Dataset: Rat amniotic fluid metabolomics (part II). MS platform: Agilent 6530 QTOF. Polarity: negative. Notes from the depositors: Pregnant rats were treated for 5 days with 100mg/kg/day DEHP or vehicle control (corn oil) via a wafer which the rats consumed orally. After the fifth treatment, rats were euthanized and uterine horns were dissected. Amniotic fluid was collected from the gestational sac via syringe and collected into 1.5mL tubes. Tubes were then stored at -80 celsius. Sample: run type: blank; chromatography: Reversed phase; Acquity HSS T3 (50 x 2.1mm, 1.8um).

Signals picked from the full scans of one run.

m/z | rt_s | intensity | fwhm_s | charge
218.103 | 196 | 9.4e3 | 12 | 1
409.951 | 196 | 1.7e3 | 6 | -
446.994 | 197 | 7.6e3 | 4 | 1
324.016 | 197 | 3.0e3 | 7 | 1
341.965 | 197 | 2.9e3 | 4 | -
407.983 | 197 | 2.1e3 | 4 | -
271.957 | 197 | 1.8e3 | 7 | -
269.961 | 197 | 5.5e3 | 7 | -
347.977 | 198 | 2.5e3 | 6 | 1
176.038 | 199 | 1.9e3 | 7 | -
194.046 | 203 | 5.3e3 | 6 | 1
982.990 | 203 | 2.0e3 | 3 | -
315.003 | 203 | 1.7e3 | 6 | -
124.040 | 203 | 2.4e3 | 13 | -
868.371 | 205 | 1.8e3 | 3 | 1
278.114 | 206 | 2.2e3 | 8 | -
627.253 | 207 | 6.5e3 | 6 | 1
649.235 | 207 | 1.7e3 | 7 | 1
247.013 | 208 | 3.7e3 | 11 | -
253.030 | 208 | 2.2e3 | 9 | -
175.012 | 208 | 8.7e3 | 11 | -
229.069 | 208 | 6.5e3 | 10 | -
352.047 | 208 | 4.7e3 | 12 | -
177.012 | 208 | 2.5e3 | 10 | -
708.379 | 208 | 1.6e3 | 5 | 1
71.051 | 209 | 2.9e3 | 11 | -
343.125 | 210 | 4.8e3 | 3 | -
345.122 | 210 | 1.7e3 | 3 | -
343.069 | 210 | 1.6e3 | 5 | -
329.028 | 210 | 1.5e3 | 5 | -
370.078 | 211 | 5.1e3 | 8 | -
253.119 | 211 | 3.2e3 | 4 | -
147.065 | 211 | 1.5e3 | 5 | -
489.109 | 212 | 3.0e3 | 8 | -
265.131 | 212 | 2.5e3 | 6 | -
264.040 | 212 | 1.4e3 | 4 | -
438.075 | 212 | 4.2e3 | 8 | 1
335.038 | 212 | 2.3e3 | 10 | -
303.070 | 212 | 1.8e3 | 6 | -
265.034 | 212 | 1.6e3 | 8 | -
145.051 | 213 | 8.8e3 | 5 | -
411.162 | 213 | 9.5e3 | 6 | 1
433.147 | 213 | 5.0e3 | 6 | 1
249.087 | 213 | 2.7e3 | 6 | -
412.163 | 213 | 2.4e3 | 5 | -
300.072 | 213 | 1.6e3 | 9 | -
665.176 | 213 | 1.5e3 | 5 | -
411.165 | 214 | 9.8e3 | 6 | 1
491.123 | 214 | 6.7e3 | 7 | 1
649.210 | 214 | 6.2e3 | 5 | 1
221.093 | 214 | 5.2e3 | 5 | 1
497.141 | 214 | 4.3e3 | 7 | -
877.276 | 214 | 3.1e3 | 5 | 1
301.065 | 214 | 2.9e3 | 9 | 1
499.135 | 214 | 2.6e3 | 8 | 1
870.260 | 214 | 2.2e3 | 5 | 1
653.200 | 214 | 2.2e3 | 5 | -
841.306 | 214 | 1.9e3 | 6 | 1
204.213 | 214 | 1.9e3 | 6 | -
717.193 | 214 | 1.9e3 | 7 | 1
659.217 | 214 | 1.8e3 | 6 | 1
265.038 | 214 | 1.8e3 | 7 | -
243.050 | 214 | 1.7e3 | 7 | -
839.311 | 214 | 1.7e3 | 5 | 1
881.291 | 214 | 1.6e3 | 6 | 1
264.043 | 214 | 1.4e3 | 4 | -
655.225 | 214 | 6.3e3 | 6 | 1
487.113 | 214 | 3.3e3 | 8 | -
875.280 | 214 | 2.4e3 | 5 | 1
481.096 | 214 | 2.1e3 | 7 | -
243.053 | 214 | 2.0e3 | 5 | -
883.292 | 214 | 1.8e3 | 6 | 1
868.262 | 214 | 1.8e3 | 5 | 1
207.079 | 214 | 1.5e3 | 7 | -
144.065 | 214 | 1.5e3 | 4 | -
299.071 | 215 | 6.4e3 | 9 | -
483.092 | 215 | 1.7e3 | 6 | -
333.041 | 215 | 6.3e3 | 10 | 1
307.070 | 215 | 1.4e3 | 9 | -
323.021 | 216 | 2.2e3 | 8 | -
559.113 | 216 | 1.8e3 | 9 | 1
526.233 | 216 | 2.1e3 | 4 | 1
341.052 | 216 | 1.5e3 | 3 | -
129.056 | 216 | 1.5e3 | 11 | -
339.058 | 217 | 4.2e3 | 11 | -
401.028 | 217 | 2.2e3 | 6 | 1
315.094 | 217 | 1.8e3 | 9 | -
239.008 | 217 | 1.8e3 | 5 | -
329.030 | 217 | 1.6e3 | 9 | -
229.069 | 218 | 2.1e3 | 4 | -
293.064 | 218 | 2.0e3 | 4 | -
201.038 | 219 | 2.5e3 | 5 | -
982.990 | 219 | 1.5e3 | 7 | -
146.982 | 220 | 3.1e3 | 12 | -
247.026 | 223 | 1.8e3 | 7 | -
230.012 | 224 | 3.4e3 | 7 | -
164.929 | 226 | 3.7e3 | 39 | -
982.991 | 226 | 2.8e3 | 3 | 1
218.986 | 228 | 1.4e3 | 34 | -
249.038 | 228 | 3.6e3 | 12 | -
178.976 | 228 | 1.4e3 | 16 | -
422.114 | 230 | 3.5e3 | 4 | -
264.110 | 232 | 9.8e3 | 5 | 1
308.136 | 232 | 5.3e3 | 5 | 1
397.220 | 232 | 5.0e3 | 7 | 1
473.193 | 232 | 3.2e3 | 4 | 1
332.098 | 232 | 1.7e3 | 6 | -
261.007 | 234 | 2.4e3 | 12 | -
230.995 | 235 | 2.0e3 | 8 | -
166.924 | 235 | 1.5e3 | 35 | -
157.048 | 237 | 3.2e3 | 12 | -
181.054 | 238 | 1.7e3 | 5 | -
370.078 | 238 | 4.9e3 | 7 | 1
212.002 | 242 | 1.0e4 | 5 | 1
779.416 | 243 | 1.8e3 | 5 | 1
190.054 | 243 | 3.2e3 | 11 | -
310.931 | 243 | 1.7e3 | 38 | -
263.040 | 243 | 1.4e3 | 6 | -
224.056 | 244 | 2.5e3 | 6 | -
245.129 | 245 | 8.2e3 | 6 | 1
291.131 | 245 | 3.3e3 | 4 | -
186.056 | 246 | 9.6e3 | 5 | -
157.012 | 246 | 4.8e3 | 22 | -
201.037 | 246 | 2.0e3 | 8 | -
281.107 | 246 | 2.0e3 | 6 | -
187.060 | 247 | 2.1e3 | 9 | -
146.982 | 248 | 2.6e3 | 21 | -
248.961 | 248 | 1.7e3 | 36 | -
313.062 | 248 | 1.4e3 | 15 | -
242.943 | 249 | 4.9e3 | 39 | -
102.957 | 249 | 2.1e3 | 37 | -
232.916 | 249 | 1.7e3 | 36 | -
625.307 | 251 | 6.0e3 | 6 | 1
215.017 | 251 | 1.7e3 | 4 | -
233.012 | 251 | 1.7e3 | 8 | -
276.001 | 251 | 9.2e3 | 7 | 1
179.052 | 251 | 1.4e3 | 14 | -
616.343 | 252 | 1.6e3 | 4 | -
178.976 | 252 | 1.6e3 | 32 | -
503.262 | 253 | 2.9e3 | 5 | 1
158.082 | 254 | 3.2e3 | 10 | -
368.041 | 254 | 1.5e3 | 6 | -
369.034 | 255 | 3.7e3 | 6 | -
367.038 | 255 | 9.2e3 | 5 | -
331.061 | 255 | 9.0e3 | 6 | 1
241.069 | 256 | 4.9e3 | 10 | -
265.030 | 257 | 4.6e3 | 12 | 1
349.088 | 257 | 3.8e3 | 8 | 1
411.058 | 257 | 2.5e3 | 7 | -
259.129 | 258 | 4.1e3 | 7 | -
327.001 | 258 | 3.4e3 | 12 | 1
433.146 | 258 | 2.6e3 | 5 | 1
427.129 | 258 | 1.9e3 | 5 | 1
333.034 | 258 | 1.7e3 | 4 | -
254.928 | 258 | 1.6e3 | 6 | -
254.999 | 258 | 1.4e3 | 11 | -
343.071 | 258 | 5.0e3 | 7 | -
291.089 | 258 | 2.4e3 | 4 | -
85.067 | 258 | 2.1e3 | 8 | -
883.268 | 258 | 1.5e3 | 5 | 1
495.116 | 258 | 1.5e3 | 5 | -
259.013 | 259 | 8.6e3 | 11 | -
147.065 | 259 | 1.5e3 | 8 | -
299.115 | 259 | 1.4e3 | 4 | -
248.987 | 260 | 2.3e3 | 9 | -
145.043 | 263 | 2.0e3 | 5 | -
331.102 | 264 | 4.9e3 | 5 | 1
469.206 | 264 | 4.6e3 | 8 | 1
381.104 | 265 | 9.3e3 | 5 | 1
237.017 | 265 | 2.7e3 | 6 | -
355.064 | 265 | 1.8e3 | 5 | -
247.045 | 265 | 4.5e3 | 6 | -
291.083 | 266 | 2.6e3 | 50 | -
622.776 | 267 | 1.7e3 | 6 | 2
229.155 | 268 | 1.4e3 | 6 | -
157.012 | 270 | 2.8e3 | 15 | -
146.982 | 271 | 2.2e3 | 13 | -
357.084 | 271 | 1.7e3 | 4 | -
248.963 | 272 | 1.5e3 | 4 | -
102.957 | 273 | 2.2e3 | 16 | -
310.929 | 274 | 1.7e3 | 9 | -
281.111 | 275 | 3.3e3 | 10 | -
180.973 | 275 | 2.7e3 | 19 | -
348.051 | 276 | 2.7e3 | 5 | -
138.056 | 277 | 1.5e3 | 7 | -
240.980 | 280 | 5.0e3 | 5 | 1
241.069 | 280 | 4.9e3 | 13 | -
265.030 | 281 | 4.4e3 | 13 | 1
327.001 | 281 | 3.3e3 | 14 | -
259.013 | 281 | 1.0e4 | 12 | 1
427.128 | 281 | 2.9e3 | 5 | 1
339.059 | 281 | 2.0e3 | 6 | -
225.045 | 281 | 1.6e3 | 11 | -
333.033 | 281 | 1.4e3 | 8 | -
343.071 | 282 | 6.4e3 | 6 | -
349.087 | 282 | 4.1e3 | 7 | 1
433.145 | 282 | 3.8e3 | 5 | 1
411.059 | 282 | 2.5e3 | 6 | 1
495.114 | 282 | 1.8e3 | 5 | -
85.066 | 282 | 1.9e3 | 7 | -
245.012 | 282 | 1.8e3 | 7 | -
291.087 | 282 | 1.6e3 | 5 | -
189.011 | 283 | 3.5e3 | 15 | -
256.930 | 283 | 1.5e3 | 5 | -
254.929 | 283 | 2.2e3 | 7 | -
476.124 | 284 | 1.8e3 | 6 | 1
309.116 | 284 | 1.4e3 | 9 | -
308.113 | 284 | 3.4e3 | 8 | -
482.140 | 284 | 2.0e3 | 7 | 1
162.838 | 284 | 1.7e3 | 11 | -
398.082 | 285 | 2.1e3 | 8 | -
160.841 | 285 | 1.6e3 | 11 | -
392.065 | 286 | 2.7e3 | 8 | -
460.054 | 286 | 1.4e3 | 7 | -
357.109 | 287 | 5.0e3 | 6 | 1
525.267 | 287 | 3.6e3 | 6 | 2
214.028 | 287 | 3.3e3 | 8 | -
134.061 | 287 | 2.0e3 | 7 | -
379.091 | 287 | 7.1e3 | 6 | 1
542.757 | 287 | 3.5e3 | 4 | 2
308.009 | 287 | 3.4e3 | 7 | -
543.756 | 287 | 2.0e3 | 4 | -
236.009 | 288 | 6.7e3 | 8 | -
524.770 | 288 | 6.5e3 | 4 | 2
314.026 | 288 | 1.8e3 | 8 | -
238.007 | 288 | 2.6e3 | 8 | -
290.065 | 288 | 2.1e3 | 7 | -
181.051 | 288 | 1.8e3 | 6 | -
169.991 | 290 | 2.2e3 | 6 | -
287.023 | 291 | 8.8e3 | 6 | 1
188.033 | 291 | 1.6e3 | 9 | -
245.012 | 294 | 2.1e3 | 8 | -
822.460 | 294 | 2.3e3 | 4 | 1
248.965 | 295 | 1.6e3 | 9 | -
204.998 | 296 | 1.6e3 | 6 | -
755.418 | 297 | 3.0e3 | 4 | 1
713.396 | 298 | 2.3e3 | 4 | 1
233.013 | 299 | 2.6e3 | 7 | -
232.917 | 301 | 1.4e3 | 15 | -
293.114 | 302 | 5.1e3 | 10 | 1
347.077 | 302 | 1.4e3 | 5 | -
187.008 | 303 | 3.4e3 | 6 | -
102.957 | 305 | 2.5e3 | 23 | -
390.060 | 306 | 1.6e3 | 5 | -
242.943 | 307 | 4.8e3 | 28 | -
164.928 | 307 | 3.9e3 | 29 | -
232.916 | 307 | 1.4e3 | 10 | -
248.961 | 307 | 1.6e3 | 18 | -
310.931 | 308 | 1.9e3 | 24 | -
157.012 | 309 | 3.0e3 | 27 | -
180.973 | 310 | 2.9e3 | 32 | -
527.212 | 311 | 2.1e3 | 6 | 1
393.061 | 312 | 3.5e3 | 7 | 1
321.062 | 312 | 4.6e3 | 6 | 1
399.079 | 312 | 2.7e3 | 7 | 1
299.081 | 312 | 2.4e3 | 7 | -
527.216 | 312 | 2.2e3 | 6 | 1
549.198 | 312 | 2.0e3 | 6 | 1
146.982 | 312 | 2.0e3 | 27 | -
461.048 | 312 | 1.8e3 | 7 | -
145.062 | 313 | 2.0e3 | 6 | -
261.103 | 313 | 3.6e3 | 4 | 1
982.990 | 314 | 6.6e3 | 2 | -
955.971 | 314 | 5.7e3 | 5 | 1
423.131 | 314 | 1.4e3 | 4 | -
249.050 | 315 | 5.6e3 | 4 | 1
522.281 | 315 | 5.6e3 | 4 | 1
554.292 | 315 | 3.9e3 | 4 | 1
544.263 | 315 | 1.7e3 | 4 | 1
194.996 | 316 | 9.6e3 | 5 | 1
212.001 | 316 | 1.8e3 | 5 | -
982.988 | 317 | 6.0e3 | 3 | 1
273.011 | 317 | 3.3e3 | 6 | 1
334.983 | 317 | 2.3e3 | 5 | -
266.995 | 317 | 6.5e3 | 5 | 1
359.034 | 317 | 2.1e3 | 4 | -
409.004 | 319 | 3.0e3 | 4 | -
415.020 | 319 | 1.4e3 | 4 | -
244.966 | 320 | 8.3e3 | 25 | -
255.233 | 320 | 1.7e3 | 68 | -
322.982 | 320 | 4.1e3 | 24 | -
384.952 | 320 | 3.5e3 | 24 | 1
160.842 | 321 | 1.8e3 | 5 | -
162.839 | 321 | 1.6e3 | 4 | -
464.990 | 321 | 4.2e3 | 6 | 1
607.000 | 321 | 3.5e3 | 4 | 1
600.981 | 321 | 2.4e3 | 4 | -
458.974 | 322 | 4.2e3 | 5 | 1
526.961 | 322 | 2.2e3 | 5 | 1
107.050 | 322 | 1.7e3 | 6 | -
316.965 | 323 | 9.4e3 | 9 | -
306.937 | 323 | 1.9e3 | 23 | -
299.021 | 324 | 1.9e3 | 29 | -
144.012 | 328 | 2.0e3 | 5 | -
199.058 | 329 | 2.6e3 | 6 | -
59.015 | 330 | 1.6e3 | 5 | -
341.070 | 330 | 1.5e3 | 6 | -
448.946 | 331 | 1.5e3 | 6 | -
422.975 | 332 | 4.9e3 | 9 | 1
243.030 | 333 | 1.4e3 | 4 | -
826.451 | 334 | 1.5e3 | 4 | 1
246.963 | 337 | 2.3e3 | 16 | -
151.040 | 338 | 2.9e3 | 6 | -
159.066 | 343 | 1.9e3 | 7 | -
322.983 | 345 | 1.5e3 | 5 | -
188.088 | 347 | 2.4e3 | 5 | -
771.380 | 350 | 2.7e3 | 6 | 1
375.129 | 352 | 1.7e3 | 11 | -
558.730 | 353 | 2.8e3 | 5 | 2
599.314 | 353 | 1.6e3 | 4 | 1
290.061 | 356 | 2.1e3 | 5 | -
245.048 | 356 | 6.5e3 | 6 | 1
304.914 | 357 | 1.6e3 | 48 | -
241.119 | 358 | 3.9e3 | 6 | -
283.264 | 359 | 1.4e3 | 16 | -
178.978 | 363 | 1.6e3 | 4 | -
747.883 | 364 | 2.2e3 | 4 | 2
217.017 | 364 | 2.2e3 | 8 | -
243.171 | 365 | 3.2e3 | 4 | -
310.928 | 365 | 1.7e3 | 6 | -
189.027 | 367 | 1.6e3 | 5 | -
215.003 | 367 | 1.0e4 | 8 | -
199.058 | 368 | 2.7e3 | 7 | -
195.075 | 368 | 1.8e3 | 4 | -
557.293 | 370 | 1.4e3 | 4 | 1
405.178 | 371 | 3.8e3 | 6 | 1
261.124 | 371 | 1.7e3 | 5 | -
262.032 | 371 | 1.6e3 | 6 | -
262.034 | 373 | 1.7e3 | 7 | -
241.119 | 376 | 3.8e3 | 6 | 1
158.082 | 377 | 1.4e3 | 6 | -
432.981 | 378 | 4.8e3 | 5 | -
430.984 | 378 | 3.8e3 | 5 | 1
434.978 | 378 | 2.5e3 | 5 | -
441.011 | 378 | 1.6e3 | 5 | 1
429.117 | 380 | 2.2e3 | 6 | -
189.029 | 381 | 1.6e3 | 7 | -
982.989 | 381 | 2.3e3 | 4 | 1
397.107 | 381 | 2.1e3 | 5 | -
199.058 | 382 | 3.2e3 | 5 | -
199.057 | 382 | 3.3e3 | 7 | -
576.276 | 383 | 2.4e3 | 4 | 1
566.249 | 383 | 1.6e3 | 4 | 1
663.309 | 386 | 2.4e3 | 4 | 1
653.282 | 387 | 1.7e3 | 5 | 1
261.009 | 388 | 1.4e3 | 5 | -
248.961 | 390 | 2.0e3 | 58 | -
283.264 | 392 | 1.4e3 | 43 | -
724.317 | 394 | 3.3e3 | 4 | 1
688.336 | 395 | 2.3e3 | 3 | 1
226.017 | 395 | 6.4e3 | 8 | -
734.346 | 395 | 3.8e3 | 4 | 1
413.122 | 396 | 3.4e3 | 7 | 1
283.132 | 396 | 3.0e3 | 4 | -
791.361 | 397 | 2.7e3 | 7 | 1
823.371 | 397 | 2.5e3 | 7 | -
381.111 | 397 | 1.9e3 | 6 | -
146.982 | 397 | 1.7e3 | 54 | -
813.342 | 397 | 1.4e3 | 6 | 1
157.011 | 398 | 2.9e3 | 24 | -
89.025 | 398 | 1.9e3 | 14 | -
243.171 | 398 | 7.4e3 | 5 | 1
762.319 | 398 | 3.9e3 | 4 | 1
311.157 | 398 | 1.4e3 | 5 | -
241.119 | 399 | 4.3e3 | 6 | 1
283.083 | 400 | 6.7e3 | 6 | 1
319.049 | 403 | 2.0e3 | 5 | -
232.916 | 403 | 1.8e3 | 128 | -
140.986 | 406 | 4.4e3 | 226 | -
729.389 | 406 | 3.1e3 | 4 | 1
130.961 | 407 | 1.5e3 | 6 | -
172.097 | 409 | 1.9e3 | 6 | -
174.056 | 410 | 6.8e3 | 12 | 1
207.012 | 413 | 6.5e3 | 6 | 1
248.961 | 413 | 2.0e3 | 39 | -
266.995 | 417 | 1.5e3 | 7 | -
178.976 | 418 | 1.9e3 | 145 | -
256.959 | 418 | 1.5e3 | 6 | -
138.019 | 420 | 1.7e3 | 6 | -
243.136 | 421 | 2.0e3 | 6 | -
243.134 | 422 | 2.2e3 | 7 | -
310.931 | 423 | 1.9e3 | 109 | -
233.039 | 424 | 4.6e3 | 8 | 1
211.061 | 424 | 3.2e3 | 5 | -
232.994 | 425 | 7.0e3 | 7 | 1
242.943 | 427 | 5.3e3 | 184 | -
201.009 | 428 | 1.8e3 | 7 | -
304.914 | 429 | 1.8e3 | 124 | -
172.097 | 430 | 3.1e3 | 6 | -
217.018 | 431 | 1.0e4 | 8 | 1
207.015 | 431 | 1.7e3 | 3 | -
207.010 | 435 | 1.5e3 | 5 | -
242.992 | 438 | 4.4e3 | 28 | -
280.993 | 442 | 2.8e3 | 5 | -
282.991 | 442 | 2.6e3 | 6 | 1
262.025 | 443 | 1.9e3 | 7 | -
272.054 | 444 | 4.5e3 | 7 | 1
195.066 | 444 | 2.5e3 | 6 | 1
749.362 | 444 | 1.7e3 | 4 | 2
334.025 | 444 | 1.5e3 | 6 | -
